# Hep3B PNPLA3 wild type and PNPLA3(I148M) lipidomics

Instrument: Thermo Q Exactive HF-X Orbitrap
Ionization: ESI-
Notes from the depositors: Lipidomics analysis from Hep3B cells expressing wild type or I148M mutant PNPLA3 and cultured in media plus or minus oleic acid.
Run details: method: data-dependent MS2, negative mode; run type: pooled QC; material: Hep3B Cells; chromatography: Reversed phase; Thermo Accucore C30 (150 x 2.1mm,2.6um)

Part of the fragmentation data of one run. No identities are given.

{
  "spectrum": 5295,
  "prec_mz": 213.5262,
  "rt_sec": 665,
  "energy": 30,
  "peakList": [[62.063, 612], [75.064, 491], [82.518, 477], [94.628, 474], [98.452, 444], [123.705, 516], [125.267, 436], [168.989, 999]]
}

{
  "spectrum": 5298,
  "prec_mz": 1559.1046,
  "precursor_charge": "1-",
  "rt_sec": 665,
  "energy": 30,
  "peakList": [[160.460, 55], [183.990, 55], [253.217, 788], [254.220, 234], [255.233, 999], [256.236, 258], [259.243, 81], [281.249, 85], [302.824, 279], [303.233, 899], [304.237, 320], [386.718, 56], [394.789, 64], [480.308, 110], [653.153, 60], [706.930, 108], [1283.917, 65], [1292.424, 57]]
}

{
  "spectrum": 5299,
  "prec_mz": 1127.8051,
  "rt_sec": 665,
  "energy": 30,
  "peakList": [[149.174, 136], [302.824, 999], [302.845, 308], [335.303, 149], [361.051, 138], [391.118, 138], [445.502, 125], [717.273, 302], [717.338, 263], [726.748, 150], [888.781, 148], [1002.546, 152]]
}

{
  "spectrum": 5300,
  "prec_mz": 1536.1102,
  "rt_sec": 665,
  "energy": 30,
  "peakList": [[253.217, 999], [254.221, 402], [255.232, 355], [256.236, 126], [281.249, 471], [282.252, 289], [302.824, 225], [302.842, 166], [312.335, 89], [680.004, 88], [797.647, 87], [799.487, 89], [814.673, 93], [842.820, 98], [843.420, 98], [900.388, 93], [1304.176, 106], [1381.480, 99]]
}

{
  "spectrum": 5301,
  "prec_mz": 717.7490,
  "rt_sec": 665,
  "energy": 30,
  "peakList": [[168.043, 84], [224.069, 44], [227.201, 34], [228.205, 33], [253.217, 999], [254.220, 671], [255.233, 782], [256.236, 559], [281.248, 67], [282.252, 36], [302.822, 40]]
}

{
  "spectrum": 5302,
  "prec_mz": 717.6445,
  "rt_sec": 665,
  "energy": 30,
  "peakList": [[168.042, 69], [224.069, 57], [227.201, 42], [253.217, 999], [254.220, 614], [255.233, 725], [256.236, 490], [281.249, 73], [282.252, 58], [302.837, 48]]
}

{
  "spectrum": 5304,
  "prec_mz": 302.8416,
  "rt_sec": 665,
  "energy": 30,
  "peakList": [[53.030, 700], [62.069, 999], [132.016, 736], [174.980, 710]]
}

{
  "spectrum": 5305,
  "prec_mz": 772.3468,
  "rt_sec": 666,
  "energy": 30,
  "peakList": [[62.078, 303], [122.846, 355], [155.078, 360], [159.040, 302], [160.810, 342], [202.807, 336], [269.248, 417], [302.839, 999], [309.252, 378], [486.168, 360], [703.306, 413]]
}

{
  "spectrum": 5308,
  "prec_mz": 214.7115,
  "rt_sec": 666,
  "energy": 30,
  "peakList": [[122.076, 999]]
}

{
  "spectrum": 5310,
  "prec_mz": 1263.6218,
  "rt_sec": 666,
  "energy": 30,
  "peakList": [[113.154, 121], [125.987, 140], [132.109, 122], [179.059, 148], [186.174, 122], [211.115, 392], [211.131, 999], [211.140, 419], [230.276, 120], [237.792, 140], [302.829, 330], [428.871, 139], [463.370, 147], [759.421, 172]]
}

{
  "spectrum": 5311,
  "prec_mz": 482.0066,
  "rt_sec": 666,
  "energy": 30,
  "peakList": [[62.044, 87], [83.093, 99], [142.073, 99], [245.017, 112], [302.828, 999], [382.211, 111], [398.135, 120], [410.123, 108]]
}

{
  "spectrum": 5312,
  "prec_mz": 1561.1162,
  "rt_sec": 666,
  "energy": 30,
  "peakList": [[127.986, 177], [253.217, 999], [254.220, 488], [255.233, 464], [256.236, 211], [262.904, 175], [281.249, 705], [302.823, 444], [303.233, 619], [304.236, 247], [321.239, 176], [345.102, 185], [359.792, 213], [410.358, 210], [953.305, 217], [1184.157, 214], [1318.946, 210], [1402.697, 217]]
}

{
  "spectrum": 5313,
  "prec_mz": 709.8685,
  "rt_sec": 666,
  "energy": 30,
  "peakList": [[53.046, 278], [62.056, 418], [163.112, 296], [164.858, 260], [190.173, 289], [262.899, 232], [267.917, 314], [269.007, 280], [302.825, 999], [389.944, 326], [435.269, 279], [454.796, 294], [616.945, 263]]
}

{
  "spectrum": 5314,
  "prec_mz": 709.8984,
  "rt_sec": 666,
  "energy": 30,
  "peakList": [[58.026, 340], [60.922, 423], [62.055, 466], [69.959, 389], [153.837, 388], [201.891, 478], [219.032, 430], [226.819, 434], [244.149, 376], [282.188, 470], [302.821, 999], [302.841, 634], [398.157, 479], [497.991, 443], [641.025, 490]]
}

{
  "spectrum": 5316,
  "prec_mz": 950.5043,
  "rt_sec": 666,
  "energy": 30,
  "peakList": [[175.978, 188], [205.895, 193], [302.818, 531], [302.839, 999], [380.979, 185], [472.661, 191], [477.401, 192], [713.680, 308], [713.747, 374], [814.928, 214], [913.861, 229]]
}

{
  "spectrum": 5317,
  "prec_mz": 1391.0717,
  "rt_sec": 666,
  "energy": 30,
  "peakList": [[113.273, 225], [137.256, 248], [182.663, 242], [192.605, 239], [295.775, 221], [302.832, 999], [778.201, 250]]
}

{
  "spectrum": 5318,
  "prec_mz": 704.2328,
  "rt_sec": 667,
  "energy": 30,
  "peakList": [[147.878, 90], [205.985, 81], [231.902, 84], [302.827, 999], [376.271, 88], [477.687, 81], [624.340, 90]]
}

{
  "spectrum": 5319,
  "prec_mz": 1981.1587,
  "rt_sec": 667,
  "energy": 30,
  "peakList": [[150.784, 103], [166.193, 101], [210.181, 110], [234.462, 92], [278.084, 146], [302.828, 999], [307.647, 114], [381.749, 117], [483.888, 115], [720.577, 269], [1039.501, 122], [1218.232, 134], [1329.904, 135]]
}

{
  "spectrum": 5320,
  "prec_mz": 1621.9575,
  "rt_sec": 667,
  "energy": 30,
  "peakList": [[125.852, 166], [208.786, 148], [208.865, 167], [279.682, 202], [302.821, 999], [302.845, 569], [355.736, 170], [461.408, 191], [476.925, 155], [544.675, 181], [720.567, 237], [720.640, 313], [801.432, 220], [1499.208, 187]]
}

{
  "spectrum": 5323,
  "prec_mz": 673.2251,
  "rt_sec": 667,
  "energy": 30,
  "peakList": [[52.923, 188], [62.086, 302], [66.049, 193], [73.999, 185], [101.017, 218], [154.955, 189], [302.830, 999], [553.240, 220]]
}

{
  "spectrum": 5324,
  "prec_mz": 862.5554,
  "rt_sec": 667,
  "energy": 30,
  "peakList": [[152.994, 278], [181.167, 252], [213.178, 274], [213.188, 999], [213.201, 457], [281.248, 546], [282.252, 379], [283.823, 254], [302.826, 423], [376.267, 241], [445.994, 271], [520.386, 254], [526.407, 291], [610.569, 230], [623.537, 235], [726.701, 271], [749.822, 223], [760.797, 274]]
}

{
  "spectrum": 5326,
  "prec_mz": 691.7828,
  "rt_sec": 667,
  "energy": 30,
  "peakList": [[55.896, 341], [69.030, 352], [96.095, 394], [150.941, 363], [180.958, 371], [188.037, 377], [227.201, 865], [228.205, 428], [240.230, 494], [255.233, 925], [256.236, 733], [290.850, 386], [302.837, 999], [418.780, 436], [443.535, 387], [457.458, 435], [494.778, 464], [503.859, 418]]
}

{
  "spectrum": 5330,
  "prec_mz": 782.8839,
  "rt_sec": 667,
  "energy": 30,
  "peakList": [[59.968, 234], [62.058, 370], [78.958, 297], [131.968, 244], [168.042, 645], [299.260, 447], [302.826, 999], [344.272, 288], [364.801, 249], [378.163, 245], [701.697, 524], [722.617, 329]]
}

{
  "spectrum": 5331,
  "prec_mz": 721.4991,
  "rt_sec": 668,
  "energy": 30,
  "peakList": [[52.013, 230], [62.054, 362], [98.006, 212], [121.938, 234], [210.134, 263], [264.823, 234], [302.833, 999], [435.917, 220], [445.481, 231], [520.412, 237], [541.305, 224], [544.190, 235]]
}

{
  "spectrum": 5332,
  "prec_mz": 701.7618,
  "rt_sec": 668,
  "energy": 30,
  "peakList": [[62.052, 465], [73.970, 322], [249.135, 340], [277.100, 337], [302.818, 654], [302.839, 999], [387.040, 435], [436.407, 408], [496.747, 383], [691.758, 475]]
}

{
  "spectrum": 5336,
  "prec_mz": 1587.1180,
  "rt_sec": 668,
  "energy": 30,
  "peakList": [[124.583, 376], [160.472, 320], [189.137, 345], [209.641, 364], [213.853, 325], [253.217, 390], [281.247, 470], [282.252, 524], [302.837, 999], [303.232, 558], [304.237, 542], [308.942, 335], [325.554, 325], [378.278, 429], [448.782, 310], [621.641, 339], [727.138, 410], [1382.630, 463]]
}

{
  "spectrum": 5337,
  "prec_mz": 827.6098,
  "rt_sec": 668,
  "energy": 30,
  "peakList": [[168.042, 71], [205.195, 36], [224.069, 59], [255.233, 647], [256.236, 363], [259.243, 115], [260.246, 82], [303.233, 999], [304.236, 761], [480.308, 47], [481.312, 42]]
}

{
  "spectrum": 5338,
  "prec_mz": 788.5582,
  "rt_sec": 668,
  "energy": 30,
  "peakList": [[59.013, 39], [140.011, 107], [196.038, 88], [229.196, 58], [281.248, 999], [283.243, 330], [302.840, 57], [327.232, 320], [478.295, 50]]
}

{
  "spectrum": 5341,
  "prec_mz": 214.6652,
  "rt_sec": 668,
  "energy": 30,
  "peakList": [[158.014, 999], [210.037, 958]]
}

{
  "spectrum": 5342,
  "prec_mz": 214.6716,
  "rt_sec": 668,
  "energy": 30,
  "peakList": [[60.546, 481], [62.246, 999], [62.248, 524], [65.120, 394], [67.820, 362], [72.666, 413], [72.668, 376], [82.060, 427], [89.803, 419], [143.485, 418], [160.630, 458]]
}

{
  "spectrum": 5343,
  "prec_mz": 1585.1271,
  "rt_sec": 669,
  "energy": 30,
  "peakList": [[158.085, 70], [253.217, 735], [254.221, 209], [255.233, 436], [256.236, 73], [259.243, 115], [281.249, 613], [282.252, 195], [302.821, 316], [302.843, 189], [303.233, 999], [304.237, 222], [329.249, 70], [498.366, 80], [513.190, 69], [716.700, 156], [878.054, 72], [1150.506, 80]]
}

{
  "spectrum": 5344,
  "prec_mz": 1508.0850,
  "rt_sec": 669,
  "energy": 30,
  "peakList": [[227.201, 31], [253.217, 999], [255.233, 696], [281.249, 33], [302.835, 133], [480.309, 50], [716.523, 118], [716.772, 34]]
}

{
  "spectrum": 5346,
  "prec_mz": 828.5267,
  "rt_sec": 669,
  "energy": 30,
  "peakList": [[62.084, 42], [168.042, 102], [224.069, 37], [255.233, 587], [256.236, 463], [257.239, 140], [259.243, 96], [260.246, 106], [302.827, 123], [303.233, 846], [304.236, 999], [305.239, 357], [407.764, 35], [481.311, 50], [482.318, 35], [703.245, 40]]
}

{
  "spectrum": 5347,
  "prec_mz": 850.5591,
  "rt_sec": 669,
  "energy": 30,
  "peakList": [[62.068, 511], [141.032, 354], [187.805, 380], [254.908, 405], [255.233, 673], [302.820, 647], [302.840, 999], [327.234, 816], [603.188, 407], [613.117, 431], [616.873, 390], [702.572, 636], [771.023, 475], [816.552, 437]]
}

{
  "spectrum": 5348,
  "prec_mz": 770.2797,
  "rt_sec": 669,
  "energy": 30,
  "peakList": [[76.036, 217], [137.830, 252], [212.011, 228], [212.957, 999], [274.106, 211], [302.824, 248], [365.859, 199], [544.612, 224], [545.283, 201]]
}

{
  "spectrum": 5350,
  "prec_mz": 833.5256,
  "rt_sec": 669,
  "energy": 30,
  "peakList": [[94.997, 180], [113.961, 186], [127.846, 215], [146.156, 184], [302.832, 999], [412.289, 222], [460.193, 206], [549.401, 222], [702.708, 487]]
}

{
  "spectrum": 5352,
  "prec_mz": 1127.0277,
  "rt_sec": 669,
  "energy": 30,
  "peakList": [[111.906, 264], [133.913, 287], [154.118, 299], [189.175, 288], [193.829, 292], [208.168, 362], [301.808, 335], [301.890, 284], [302.819, 975], [302.842, 999], [442.200, 328], [511.502, 306], [638.677, 336], [707.333, 581], [945.167, 390]]
}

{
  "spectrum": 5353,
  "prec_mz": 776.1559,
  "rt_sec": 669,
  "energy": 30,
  "peakList": [[168.042, 40], [253.217, 999], [255.233, 699], [302.832, 45]]
}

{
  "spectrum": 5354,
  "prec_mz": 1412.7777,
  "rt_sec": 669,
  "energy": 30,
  "peakList": [[103.989, 293], [106.845, 247], [118.055, 202], [207.967, 218], [236.007, 287], [302.832, 999], [343.963, 246], [359.415, 268], [367.802, 247], [427.343, 255], [1353.879, 293]]
}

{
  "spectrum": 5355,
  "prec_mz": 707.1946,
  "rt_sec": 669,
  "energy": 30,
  "peakList": [[51.950, 220], [57.080, 192], [62.093, 301], [78.044, 204], [125.132, 212], [202.967, 240], [231.942, 228], [302.835, 999], [336.877, 182], [349.368, 221], [395.146, 231], [397.009, 228], [417.200, 210], [442.404, 222], [703.581, 316]]
}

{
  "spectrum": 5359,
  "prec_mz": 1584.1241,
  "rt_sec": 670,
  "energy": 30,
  "peakList": [[168.042, 54], [170.828, 54], [195.405, 55], [206.782, 53], [252.946, 55], [253.217, 759], [255.233, 564], [259.242, 66], [281.248, 682], [298.779, 60], [302.833, 196], [303.233, 999], [336.638, 52], [480.311, 110], [701.785, 76], [782.130, 65], [1135.652, 56], [1548.370, 61]]
}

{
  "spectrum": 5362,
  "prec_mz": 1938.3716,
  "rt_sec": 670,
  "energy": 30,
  "peakList": [[274.594, 119], [274.727, 128], [283.852, 120], [302.822, 999], [302.846, 376], [342.552, 128], [385.748, 125], [448.114, 113], [722.510, 173], [722.591, 244], [947.637, 125], [1638.827, 134], [1920.518, 169]]
}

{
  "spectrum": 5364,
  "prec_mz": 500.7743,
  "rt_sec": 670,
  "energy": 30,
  "peakList": [[79.936, 239], [85.868, 319], [98.929, 298], [140.818, 264], [214.253, 535], [214.265, 999], [225.002, 259], [246.852, 286], [302.826, 308], [405.245, 313], [428.118, 274], [494.910, 327]]
}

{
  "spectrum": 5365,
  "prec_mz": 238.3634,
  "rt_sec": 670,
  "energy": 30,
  "peakList": [[85.085, 212], [116.897, 212], [124.100, 237], [145.996, 250], [215.040, 999], [223.028, 941]]
}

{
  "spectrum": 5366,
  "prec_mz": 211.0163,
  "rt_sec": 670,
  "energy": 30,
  "peakList": [[90.912, 751], [99.035, 884], [100.051, 978], [167.107, 991], [181.952, 999]]
}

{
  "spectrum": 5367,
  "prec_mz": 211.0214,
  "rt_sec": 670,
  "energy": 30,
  "peakList": [[68.048, 638], [70.055, 795], [160.889, 698], [167.107, 999]]
}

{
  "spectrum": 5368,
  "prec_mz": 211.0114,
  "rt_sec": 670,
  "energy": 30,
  "peakList": [[51.321, 945], [52.046, 867], [73.397, 874], [73.465, 958], [80.050, 850], [147.461, 925], [196.461, 999]]
}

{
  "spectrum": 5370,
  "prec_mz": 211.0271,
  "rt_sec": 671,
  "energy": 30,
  "peakList": [[50.993, 519], [62.070, 999], [167.107, 969]]
}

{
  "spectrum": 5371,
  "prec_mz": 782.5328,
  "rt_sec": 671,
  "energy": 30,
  "peakList": [[168.043, 639], [214.916, 999], [299.260, 462], [471.704, 502], [488.334, 405], [678.349, 383], [708.016, 448], [722.614, 954]]
}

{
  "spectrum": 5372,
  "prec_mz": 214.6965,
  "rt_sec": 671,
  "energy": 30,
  "peakList": [[50.036, 941], [90.990, 879], [107.997, 789], [194.036, 925], [209.201, 905], [211.128, 860], [212.181, 999]]
}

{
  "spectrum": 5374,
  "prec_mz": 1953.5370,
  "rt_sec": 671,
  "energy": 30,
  "peakList": [[138.262, 92], [138.376, 92], [203.291, 97], [302.835, 999], [380.485, 99], [497.068, 121], [630.870, 96], [654.044, 130], [722.721, 188], [722.791, 138], [732.578, 110], [863.628, 132], [1032.442, 136], [1071.962, 109], [1217.866, 107], [1367.938, 107], [1638.201, 129]]
}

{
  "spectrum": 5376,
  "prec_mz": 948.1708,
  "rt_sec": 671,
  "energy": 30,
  "peakList": [[176.223, 709], [293.883, 834], [302.828, 999], [445.473, 727], [819.747, 807]]
}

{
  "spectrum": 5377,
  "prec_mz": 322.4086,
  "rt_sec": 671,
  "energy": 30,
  "peakList": [[72.916, 345], [88.040, 280], [96.910, 309], [116.036, 327], [187.034, 289], [196.768, 304], [236.299, 278], [265.227, 328], [293.777, 324], [302.838, 999]]
}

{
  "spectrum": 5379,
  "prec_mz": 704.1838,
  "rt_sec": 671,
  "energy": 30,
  "peakList": [[118.049, 97], [144.036, 95], [147.920, 91], [211.104, 94], [218.045, 103], [230.074, 109], [302.831, 999], [367.802, 108], [384.673, 96], [514.609, 112], [642.909, 110]]
}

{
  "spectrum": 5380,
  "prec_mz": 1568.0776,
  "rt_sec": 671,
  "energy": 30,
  "peakList": [[118.298, 150], [145.551, 128], [281.248, 137], [302.815, 183], [302.837, 999], [309.258, 125], [453.238, 143], [505.423, 155], [574.757, 139], [718.997, 376], [827.259, 149], [874.767, 149], [1081.079, 157], [1326.148, 168]]
}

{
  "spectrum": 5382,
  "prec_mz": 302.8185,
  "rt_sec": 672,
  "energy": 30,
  "peakList": [[55.988, 213], [140.977, 175], [165.073, 182], [184.131, 174], [203.253, 173], [282.725, 172], [302.820, 999]]
}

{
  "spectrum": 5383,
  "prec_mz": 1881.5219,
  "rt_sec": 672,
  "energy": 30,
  "peakList": [[136.295, 250], [140.828, 251], [146.670, 227], [147.792, 273], [148.164, 250], [151.045, 259], [160.901, 250], [174.455, 223], [175.063, 252], [214.976, 999], [214.987, 425], [220.994, 242], [230.966, 317], [712.212, 297], [770.122, 346], [1331.291, 283], [1517.816, 384], [1703.134, 395]]
}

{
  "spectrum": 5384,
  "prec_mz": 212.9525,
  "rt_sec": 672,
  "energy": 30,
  "peakList": [[64.487, 34], [109.418, 32], [116.556, 33], [128.615, 31], [168.989, 999]]
}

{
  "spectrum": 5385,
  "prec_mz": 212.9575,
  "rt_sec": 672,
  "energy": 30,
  "peakList": [[62.085, 38], [168.989, 999]]
}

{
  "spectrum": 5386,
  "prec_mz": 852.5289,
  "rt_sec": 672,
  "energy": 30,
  "peakList": [[168.042, 54], [224.069, 54], [255.233, 75], [259.243, 98], [281.248, 635], [302.829, 33], [303.233, 999], [329.248, 132], [506.324, 51]]
}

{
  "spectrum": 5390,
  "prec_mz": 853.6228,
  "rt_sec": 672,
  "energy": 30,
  "peakList": [[62.089, 42], [78.958, 32], [168.042, 95], [224.069, 61], [255.232, 80], [256.236, 52], [259.243, 133], [260.247, 82], [281.248, 652], [282.252, 340], [302.826, 99], [303.233, 999], [304.236, 730], [329.248, 99], [330.251, 101], [506.324, 41], [507.328, 43], [702.773, 37]]
}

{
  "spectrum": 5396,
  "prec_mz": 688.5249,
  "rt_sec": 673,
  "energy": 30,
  "peakList": [[140.011, 47], [253.217, 999], [255.233, 379], [281.249, 55], [302.825, 32]]
}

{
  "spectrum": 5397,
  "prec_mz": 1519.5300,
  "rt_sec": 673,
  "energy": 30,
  "peakList": [[106.319, 140], [113.849, 134], [140.369, 131], [192.044, 131], [192.289, 138], [197.025, 129], [229.229, 137], [248.640, 156], [269.884, 128], [281.249, 214], [302.833, 999], [681.566, 168], [707.302, 256], [993.631, 178]]
}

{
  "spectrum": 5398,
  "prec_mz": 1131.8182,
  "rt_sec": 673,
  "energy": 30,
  "peakList": [[147.089, 151], [173.107, 174], [221.943, 195], [302.830, 999], [376.657, 177], [574.996, 189], [617.049, 188], [630.892, 182], [630.982, 190], [647.233, 190], [707.295, 299], [756.838, 193], [867.744, 229], [902.268, 213], [963.524, 197], [1001.935, 205]]
}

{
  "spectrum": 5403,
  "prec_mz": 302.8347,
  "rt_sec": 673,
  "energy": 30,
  "peakList": [[64.985, 134], [138.011, 123], [252.027, 142], [302.837, 999]]
}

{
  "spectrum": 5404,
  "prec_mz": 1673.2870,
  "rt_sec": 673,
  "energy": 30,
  "peakList": [[149.778, 99], [153.346, 91], [244.204, 111], [300.117, 106], [302.830, 999], [413.455, 107], [432.574, 110], [462.415, 94], [512.865, 97], [620.206, 104], [668.025, 96], [673.858, 122], [721.146, 301], [721.220, 200], [1164.026, 130], [1341.074, 174], [1418.656, 123], [1604.853, 145]]
}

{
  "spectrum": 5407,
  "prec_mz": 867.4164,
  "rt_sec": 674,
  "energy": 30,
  "peakList": [[62.087, 343], [62.968, 214], [104.888, 249], [109.071, 228], [191.805, 218], [201.840, 222], [302.825, 999], [302.846, 348], [635.519, 240], [703.488, 460], [773.342, 231]]
}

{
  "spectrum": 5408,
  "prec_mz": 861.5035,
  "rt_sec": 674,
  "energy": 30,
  "peakList": [[78.958, 53], [152.995, 143], [223.001, 81], [241.012, 344], [259.022, 39], [281.248, 999], [297.038, 44], [302.830, 202], [417.241, 162], [579.295, 100], [717.233, 58]]
}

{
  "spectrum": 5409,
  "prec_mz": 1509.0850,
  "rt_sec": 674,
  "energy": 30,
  "peakList": [[104.744, 51], [157.878, 48], [159.960, 47], [253.217, 999], [254.221, 250], [255.233, 553], [256.236, 146], [302.831, 188], [342.182, 46], [478.078, 52], [702.234, 57], [702.868, 58], [710.734, 52], [716.523, 90], [717.531, 63], [805.717, 48], [842.469, 52], [1223.851, 66]]
}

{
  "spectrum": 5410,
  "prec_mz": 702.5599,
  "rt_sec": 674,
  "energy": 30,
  "peakList": [[62.053, 569], [83.979, 469], [166.121, 569], [191.174, 457], [302.819, 999], [302.838, 842], [305.762, 500], [382.232, 507], [496.917, 515]]
}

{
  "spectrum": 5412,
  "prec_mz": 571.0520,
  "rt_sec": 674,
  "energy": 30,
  "peakList": [[77.900, 254], [87.955, 236], [123.882, 230], [126.110, 219], [239.995, 219], [245.164, 213], [281.341, 270], [285.098, 265], [300.696, 246], [302.825, 999], [313.116, 231], [347.740, 274]]
}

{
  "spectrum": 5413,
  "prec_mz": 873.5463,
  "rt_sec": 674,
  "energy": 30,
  "peakList": [[106.002, 334], [109.048, 355], [109.908, 352], [141.887, 440], [143.024, 335], [145.868, 311], [215.052, 999], [289.754, 336], [302.826, 443], [306.069, 369], [345.244, 389], [383.063, 337], [472.970, 356], [643.547, 363], [785.634, 432]]
}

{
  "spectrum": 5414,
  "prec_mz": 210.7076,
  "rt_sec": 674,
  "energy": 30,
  "peakList": [[59.081, 552], [83.104, 541], [115.964, 546], [131.872, 533], [167.107, 999]]
}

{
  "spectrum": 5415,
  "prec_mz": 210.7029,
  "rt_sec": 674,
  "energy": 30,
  "peakList": [[57.512, 803], [57.691, 939], [61.105, 800], [61.953, 999], [63.461, 899], [64.565, 920], [106.404, 861], [163.405, 878], [193.320, 857]]
}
